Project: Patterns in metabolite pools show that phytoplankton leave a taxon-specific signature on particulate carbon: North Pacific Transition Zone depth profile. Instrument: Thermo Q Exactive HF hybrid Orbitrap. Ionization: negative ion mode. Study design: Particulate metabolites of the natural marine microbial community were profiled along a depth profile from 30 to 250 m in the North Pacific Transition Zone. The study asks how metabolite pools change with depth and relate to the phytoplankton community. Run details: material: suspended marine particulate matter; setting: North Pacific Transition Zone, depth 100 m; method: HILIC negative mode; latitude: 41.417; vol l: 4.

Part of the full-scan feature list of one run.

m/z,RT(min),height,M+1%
100.960,2.31,5.9e5,-
60.983,2.34,1.0e6,-
101.060,2.34,5.1e5,-
106.040,2.37,2.0e6,-
83.024,2.37,1.0e6,-
109.040,2.37,5.8e5,-
114.935,2.51,1.9e6,-
75.008,2.51,1.3e6,-
114.935,2.57,1.9e6,-
60.983,2.60,1.2e6,-
60.008,2.63,3.3e6,-
60.967,2.67,1.2e6,-
61.018,2.67,5.1e5,-
61.002,2.69,5.4e5,-
114.935,2.70,2.7e6,-
60.967,2.70,1.3e6,-
61.017,2.70,9.9e5,-
103.039,2.72,1.8e6,-
60.983,2.75,1.1e6,-
60.983,2.76,9.0e5,-
60.870,2.79,8.2e5,-
123.901,2.89,5.0e5,-
114.935,2.92,3.2e6,-
124.991,3.05,1.1e6,-
60.983,3.05,1.0e6,-
83.024,3.08,8.9e5,-
106.040,3.10,1.5e6,-
116.928,3.11,6.4e5,-
60.983,3.14,1.0e6,-
121.029,3.16,6.4e5,-
123.901,3.22,6.4e5,-
337.907,3.28,3.0e6,-
60.983,3.28,9.6e5,-
61.017,3.31,7.8e5,-
339.905,3.34,1.3e6,-
203.869,3.34,5.5e5,-
114.935,3.36,3.9e6,-
106.040,3.40,2.8e6,-
107.035,3.40,7.2e5,-
60.983,3.45,1.1e6,-
